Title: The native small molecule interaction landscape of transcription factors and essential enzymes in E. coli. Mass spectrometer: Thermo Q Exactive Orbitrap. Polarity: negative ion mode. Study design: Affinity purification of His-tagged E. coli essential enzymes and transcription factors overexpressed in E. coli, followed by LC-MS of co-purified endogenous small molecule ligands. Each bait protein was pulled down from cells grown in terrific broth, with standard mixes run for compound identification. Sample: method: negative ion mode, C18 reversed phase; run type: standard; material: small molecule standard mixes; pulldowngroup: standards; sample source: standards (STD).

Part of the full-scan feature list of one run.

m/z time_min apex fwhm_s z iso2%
554.827 0.90 4.8e4 17 - -
610.781 0.90 3.6e4 16 - -
672.728 0.90 3.5e4 12 - -
616.749 0.90 3.4e4 12 - -
626.758 0.90 3.2e4 13 - -
524.832 0.90 3.1e4 16 - -
376.917 0.90 2.9e4 14 - -
384.854 0.90 2.4e4 10 - -
586.797 0.90 2.2e4 8 - -
256.236 0.90 2.1e4 15 - -
602.774 0.90 1.8e4 7 - -
600.777 0.91 8.2e4 17 - -
458.817 0.91 6.9e4 18 - -
370.890 0.91 5.3e4 25 - -
570.803 0.91 5.1e4 16 - -
486.792 0.91 4.7e4 14 - -
635.764 0.91 4.6e4 12 - -
505.809 0.91 4.6e4 19 - -
452.863 0.91 4.1e4 17 - -
540.809 0.91 3.5e4 16 - -
665.780 0.91 3.1e4 9 - -
582.822 0.91 2.9e4 7 - -
440.356 0.91 2.9e4 7 - -
400.857 0.91 2.6e4 9 - -
630.751 0.91 2.4e4 9 - -
464.331 0.91 2.2e4 4 - -
606.770 0.91 2.2e4 15 - -
519.842 0.91 2.1e4 7 - -
440.843 0.93 9.2e4 25 - -
500.848 0.93 8.1e4 17 - -
424.868 0.93 6.8e4 20 - -
470.820 0.93 6.6e4 28 - -
416.843 0.93 3.1e4 12 - -
756.717 0.93 2.3e4 6 - -
536.851 0.93 2.2e4 12 - -
526.829 0.95 8.3e4 23 - -
542.806 0.95 7.2e4 17 - -
279.918 0.95 3.6e4 26 - -
368.912 0.95 1.9e4 9 - -
324.939 0.95 1.7e4 11 - -
558.778 0.97 4.2e4 17 - -
321.904 0.97 3.1e4 10 - -
400.840 0.97 3.1e4 17 - -
175.014 0.97 2.9e4 9 - -
310.887 0.97 2.5e4 23 - -
334.960 0.97 2.4e4 17 - -
523.799 0.97 2.1e4 10 - -
344.907 0.97 1.7e4 11 - -
386.868 0.98 9.4e4 28 - -
160.841 0.98 8.5e4 33 - -
312.920 0.98 4.6e4 29 - -
191.945 0.98 2.6e4 10 - -
396.848 0.98 2.3e4 18 - -
430.816 0.98 1.8e4 19 - -
528.827 0.98 1.7e4 12 - -
519.961 1.00 1.1e5 5 - -
374.025 1.00 1.1e5 5 - -
244.067 1.00 7.0e4 5 - -
503.983 1.00 5.4e4 5 - -
569.943 1.00 5.0e4 5 - -
493.962 1.00 4.7e4 6 - -
649.919 1.00 4.4e4 5 - -
428.820 1.00 3.8e4 21 - -
523.937 1.00 3.6e4 5 - -
653.894 1.00 2.8e4 4 - -
164.835 1.00 2.6e4 23 - -
174.828 1.00 2.3e4 23 - -
344.867 1.00 2.1e4 21 - -
173.868 1.00 2.0e4 10 - -
393.996 1.00 1.8e4 5 - -
507.959 1.00 1.8e4 4 - -
348.027 1.00 1.7e4 5 - -
264.038 1.00 1.7e4 5 - -
623.919 1.00 1.7e4 4 - -
362.008 1.02 9.0e4 8 - -
162.838 1.02 7.2e4 41 - -
364.004 1.02 5.2e4 5 - -
439.985 1.02 4.9e4 6 - -
172.829 1.02 4.7e4 43 - -
232.050 1.02 4.4e4 5 - -
250.016 1.02 3.1e4 7 - -
310.027 1.02 3.0e4 8 - -
424.008 1.02 3.0e4 5 - -
379.974 1.02 2.9e4 5 - -
491.966 1.02 2.9e4 5 - -
477.984 1.02 2.0e4 5 - -
346.030 1.02 2.0e4 5 - -
228.019 1.02 2.0e4 5 - -
388.864 1.02 1.6e4 19 - -
175.865 1.02 1.4e4 5 - -
259.013 1.02 1.2e4 34 - -
608.787 1.02 1.1e4 13 - -
219.845 1.02 9.6e3 32 - -
334.013 1.04 1.4e4 8 - -
252.908 1.04 1.4e4 15 - -
264.988 1.04 1.2e4 13 - -
428.844 1.06 1.1e4 19 - -
330.894 1.06 9.4e3 14 - -
270.883 1.07 1.8e4 20 - -
516.804 1.07 9.9e3 14 - -
446.835 1.07 8.2e3 6 - -
380.878 1.09 1.1e5 26 - -
257.049 1.09 2.8e4 61 - -
243.033 1.09 2.4e4 41 - -
220.853 1.09 1.0e4 13 - -
184.875 1.09 8.9e3 11 - -
260.902 1.09 8.2e3 24 - -
502.793 1.09 8.1e3 12 - -
460.792 1.09 8.0e3 12 - -
213.022 1.09 7.3e3 48 - -
296.943 1.09 6.9e3 24 - -
313.111 1.09 6.1e3 19 - -
532.779 1.11 9.4e3 13 - -
365.901 1.11 8.4e3 18 - -
590.750 1.11 7.7e3 10 - -
331.857 1.11 7.5e3 15 - -
159.065 1.13 1.5e4 35 - -
234.920 1.13 1.5e4 33 - -
528.772 1.13 8.6e3 49 - -
177.018 1.13 8.2e3 23 - -
284.267 1.13 7.3e3 20 - -
384.870 1.13 5.6e3 10 - -
402.822 1.15 6.5e3 17 - -
174.001 1.18 9.8e4 11 1 -
357.014 1.18 5.2e4 8 1 -
303.030 1.18 1.9e4 11 - -
197.045 1.18 1.3e4 7 - -
486.971 1.18 1.2e4 7 - -
329.019 1.18 1.1e4 7 - -
434.219 1.18 9.6e3 30 - -
218.990 1.18 8.0e3 10 - -
248.878 1.18 7.6e3 49 - -
219.077 1.20 3.8e4 13 - -
316.877 1.20 1.8e4 18 - -
242.103 1.20 1.8e4 19 - -
271.082 1.20 1.0e4 4 - -
478.807 1.20 7.2e3 11 - -
262.129 1.20 6.3e3 7 - -
478.841 1.20 6.0e3 12 - -
363.906 1.20 5.9e3 12 - -
330.839 1.20 5.6e3 13 - -
574.812 1.20 5.3e3 11 - -
482.839 1.20 4.1e3 7 - -
307.059 1.22 1.3e4 7 - -
310.870 1.22 8.9e3 15 - -
330.061 1.22 6.9e3 24 - -
200.971 1.22 6.1e3 22 - -
390.861 1.22 4.5e3 12 - -
166.998 1.24 3.2e4 29 - -
318.873 1.24 1.7e4 26 - -
195.050 1.24 1.7e4 34 - -
216.606 1.24 8.6e3 24 - -
207.065 1.24 7.3e3 19 - -
180.911 1.24 7.3e3 20 - -
302.066 1.28 7.3e3 8 - -
526.776 1.28 5.1e3 12 - -
312.095 1.29 1.3e4 9 - -
432.799 1.29 5.0e3 8 - -
293.066 1.31 8.1e4 10 1 -
198.931 1.31 7.6e3 55 - -
256.861 1.31 6.0e3 4 - -
377.019 1.31 5.0e3 6 - -
295.947 1.31 4.7e3 13 - -
203.034 1.33 7.5e3 8 - -
416.826 1.33 6.6e3 12 - -
224.913 1.35 5.1e3 9 - -
316.877 1.37 1.2e4 49 - -
244.163 1.39 1.0e4 48 - -
213.008 1.39 7.6e3 20 - -
217.107 1.39 5.1e3 17 - -
274.903 1.39 4.8e3 15 - -
164.838 1.39 4.4e3 13 - -
258.943 1.39 4.2e3 12 - -
418.034 1.41 5.6e4 6 1 -
211.113 1.41 2.9e4 4 - -
392.035 1.41 1.6e4 5 - -
408.005 1.41 1.3e4 4 - -
225.149 1.41 1.1e4 34 - -
262.070 1.41 9.6e3 4 - -
201.076 1.41 9.1e3 48 - -
306.937 1.41 9.0e3 24 - -
346.030 1.41 7.2e3 7 - -
311.974 1.41 5.8e3 14 - -
208.934 1.41 5.3e3 19 - -
175.060 1.41 5.1e3 9 - -
452.829 1.41 5.1e3 12 - -
204.942 1.41 5.0e3 10 - -
316.912 1.41 4.6e3 14 - -
254.912 1.41 3.8e3 6 - -
212.109 1.42 1.1e5 6 1 -
230.120 1.42 6.5e4 4 - -
169.013 1.42 5.4e4 31 - -
272.099 1.42 5.1e4 7 1 -
260.081 1.42 4.2e4 7 - -
324.053 1.42 4.2e4 6 - -
226.093 1.42 3.9e4 7 - -
284.107 1.42 3.7e4 4 - -
372.028 1.42 3.7e4 7 - -
278.047 1.42 3.6e4 7 - -
318.104 1.42 3.4e4 6 - -
230.070 1.42 3.2e4 6 - -
246.080 1.42 2.6e4 7 - -
426.108 1.42 2.3e4 5 - -
356.051 1.42 2.3e4 6 - -
342.155 1.42 2.0e4 5 - -
264.090 1.42 1.8e4 7 - -
260.044 1.42 1.7e4 7 - -
271.082 1.42 1.6e4 5 - -
402.056 1.42 1.6e4 5 - -
183.029 1.42 1.6e4 29 - -
326.050 1.42 1.5e4 4 - -
521.992 1.42 1.5e4 7 - -
547.992 1.42 1.5e4 4 - -
258.065 1.42 1.5e4 5 - -
344.034 1.42 1.4e4 5 - -
173.081 1.42 1.4e4 49 - -
280.044 1.42 1.3e4 4 - -
390.002 1.42 1.3e4 4 - -
370.941 1.42 1.3e4 11 - -
464.039 1.42 1.3e4 4 - -
380.102 1.42 1.3e4 4 - -
226.106 1.42 1.2e4 4 - -
348.043 1.42 1.1e4 6 - -
669.461 1.42 1.1e4 4 - -
173.957 1.42 1.1e4 82 - -
438.040 1.42 9.8e3 7 - -
314.024 1.42 9.5e3 6 - -
168.005 1.42 9.4e3 33 - -
501.986 1.42 8.1e3 5 - -
177.902 1.42 7.9e3 20 - -
171.011 1.42 7.4e3 13 - -
296.993 1.42 7.2e3 28 - -
230.911 1.42 6.8e3 33 - -
308.993 1.42 6.6e3 18 - -
327.309 1.42 6.2e3 12 - -
302.891 1.42 5.4e3 10 - -
265.083 1.42 4.6e3 17 - -
307.059 1.44 5.6e4 5 1 26
220.976 1.44 4.2e4 10 - -
228.960 1.44 1.3e4 17 - -
194.905 1.44 1.2e4 20 - -
214.948 1.44 1.0e4 62 - -
431.995 1.44 9.5e3 12 - -
262.987 1.44 7.4e3 45 - -
278.942 1.44 6.9e3 8 - -
258.950 1.44 6.6e3 9 - -
176.825 1.44 6.1e3 14 - -
198.954 1.44 6.1e3 14 - -
288.963 1.44 4.9e3 4 - -
228.871 1.44 4.5e3 11 - -
298.862 1.44 4.2e3 8 - -
159.981 1.44 3.9e3 11 - -
350.934 1.46 3.9e4 11 - -
192.981 1.46 1.5e4 10 - -
380.963 1.46 1.2e4 14 - -
238.912 1.46 1.1e4 22 - -
342.946 1.46 9.3e3 9 - -
270.975 1.46 8.0e3 10 - -
205.011 1.46 7.6e3 8 - -
242.930 1.46 6.9e3 52 - -
324.972 1.46 6.3e3 11 - -
243.087 1.46 6.0e3 10 - -
161.935 1.46 5.9e3 20 - -
500.898 1.46 5.5e3 8 - -
396.940 1.48 7.3e4 11 1 -
238.987 1.48 6.3e4 11 - -
251.004 1.48 4.3e4 11 1 15
316.964 1.48 3.1e4 10 - -
340.950 1.48 2.9e4 9 - -
368.945 1.48 2.7e4 10 - -
256.953 1.48 2.1e4 11 - -
210.992 1.48 1.7e4 10 - -
359.008 1.48 1.3e4 8 - -
300.987 1.48 1.3e4 11 - -
312.955 1.48 1.2e4 8 - -
354.964 1.48 8.4e3 7 - -
288.970 1.48 8.0e3 9 - -
430.945 1.48 6.7e3 13 - -
386.911 1.48 6.6e3 13 - -
570.767 1.48 6.6e3 21 - -
330.894 1.48 5.7e3 13 - -
162.841 1.48 5.7e3 4 - -
155.946 1.48 5.4e3 43 - -
204.998 1.48 5.4e3 8 - -
162.967 1.48 5.3e3 15 - -
314.951 1.48 4.9e3 9 - -
186.914 1.50 1.6e4 69 - -
246.881 1.50 1.4e4 71 - -
352.968 1.50 1.3e4 10 - -
446.922 1.50 9.8e3 10 - -
530.874 1.50 9.4e3 10 - -
480.892 1.50 8.5e3 11 - -
243.069 1.50 7.1e3 23 - -
303.051 1.50 7.0e3 30 - -
208.015 1.50 6.9e3 30 - -
157.050 1.50 5.0e3 29 - -
194.926 1.52 4.9e3 6 - -
241.933 1.52 3.9e3 7 - -
435.921 1.55 7.1e4 6 - -
389.915 1.55 4.8e4 6 - -
519.873 1.55 1.8e4 4 - -
361.921 1.55 1.7e4 6 - -
182.045 1.55 1.5e4 6 - -
245.103 1.55 1.4e4 30 - -
419.943 1.55 1.2e4 6 - -
379.886 1.55 9.1e3 7 - -
544.952 1.55 6.4e3 7 - -
416.993 1.57 1.1e5 6 1 -
317.063 1.57 1.1e5 6 1 15
462.998 1.57 9.7e4 6 1 -
277.006 1.57 7.9e4 7 1 32
388.998 1.57 6.0e4 7 1 -
445.119 1.57 5.9e4 4 - -
337.017 1.57 4.9e4 6 - -
323.012 1.57 4.7e4 7 1 35
491.125 1.57 4.6e4 4 - -
367.045 1.57 3.0e4 6 - -
273.056 1.57 2.9e4 6 - -
361.003 1.57 2.7e4 6 - -
401.015 1.57 2.4e4 6 - -
271.070 1.57 2.3e4 6 - -
383.022 1.57 2.3e4 4 - -
204.079 1.57 2.2e4 6 - -
159.092 1.57 2.2e4 4 - -
225.064 1.57 2.0e4 6 - -
289.068 1.57 1.8e4 7 - -
512.980 1.57 1.7e4 6 - -
497.003 1.57 1.7e4 6 - -
466.975 1.57 1.6e4 6 - -
596.933 1.57 1.5e4 6 - -
355.022 1.57 1.5e4 4 - -
291.028 1.57 1.4e4 6 - -
406.964 1.57 1.3e4 8 - -
546.950 1.57 1.2e4 6 - -
339.050 1.57 1.2e4 6 - -
337.033 1.57 1.1e4 6 - -
450.998 1.57 1.1e4 6 - -
378.969 1.57 1.0e4 6 - -
518.955 1.57 9.7e3 6 - -
299.070 1.57 9.7e3 4 - -
420.969 1.57 9.6e3 7 - -
565.879 1.57 9.6e3 6 - -
452.970 1.57 9.1e3 6 - -
307.034 1.57 8.9e3 6 - -
520.951 1.57 8.9e3 6 - -
492.956 1.57 8.6e3 4 - -
243.062 1.57 8.5e3 4 - -
345.025 1.57 8.2e3 7 - -
414.995 1.57 7.9e3 4 - -
231.087 1.57 7.3e3 38 - -
421.021 1.57 7.0e3 4 - -
182.905 1.57 4.6e3 13 - -
216.997 1.57 4.1e3 9 - -
447.021 1.59 2.2e4 6 - -
373.020 1.59 1.7e4 6 - -
436.999 1.59 1.6e4 7 - -
190.036 1.59 1.1e4 8 - -
241.083 1.59 1.0e4 17 - -
530.972 1.59 7.0e3 6 - -
302.066 1.59 3.9e3 11 - -
242.888 1.61 6.0e3 16 - -
510.853 1.61 5.6e3 14 - -
254.912 1.61 4.7e3 6 - -
284.267 1.63 6.1e3 16 - -
398.869 1.63 5.0e3 8 - -
214.987 1.63 4.7e3 13 - -
168.903 1.65 7.2e3 51 - -
260.903 1.65 4.7e3 4 - -
219.041 1.66 9.8e3 4 - -
254.896 1.66 8.7e3 52 - -
400.840 1.66 7.6e3 17 - -
224.914 1.66 7.1e3 19 - -
243.909 1.66 4.5e3 11 - -
192.933 1.68 2.5e4 101 - -
308.993 1.68 8.6e3 13 - -
330.878 1.68 7.9e3 45 - -
506.837 1.68 7.1e3 7 - -
188.911 1.68 7.0e3 31 - -
224.906 1.68 6.8e3 29 - -
176.956 1.68 6.3e3 37 - -
222.918 1.68 5.7e3 24 - -
306.929 1.68 4.4e3 17 - -
265.003 1.70 2.1e4 7 - -
210.900 1.70 1.4e4 49 - -
180.042 1.70 1.1e4 9 - -
150.937 1.70 9.2e3 54 - -
472.818 1.70 5.5e3 12 - -
171.065 1.70 4.6e3 7 - -
181.050 1.72 6.1e4 9 1 -
346.961 1.72 1.3e4 7 - -
206.949 1.72 9.2e3 19 - -
318.966 1.72 7.5e3 6 - -
270.867 1.72 6.7e3 50 - -
162.055 1.72 6.5e3 6 - -
274.903 1.72 5.4e3 7 - -
217.002 1.74 2.4e4 7 - -
301.035 1.74 8.0e3 10 - -
212.896 1.74 7.5e3 22 - -
212.937 1.74 6.0e3 11 - -
560.777 1.74 4.5e3 10 - -
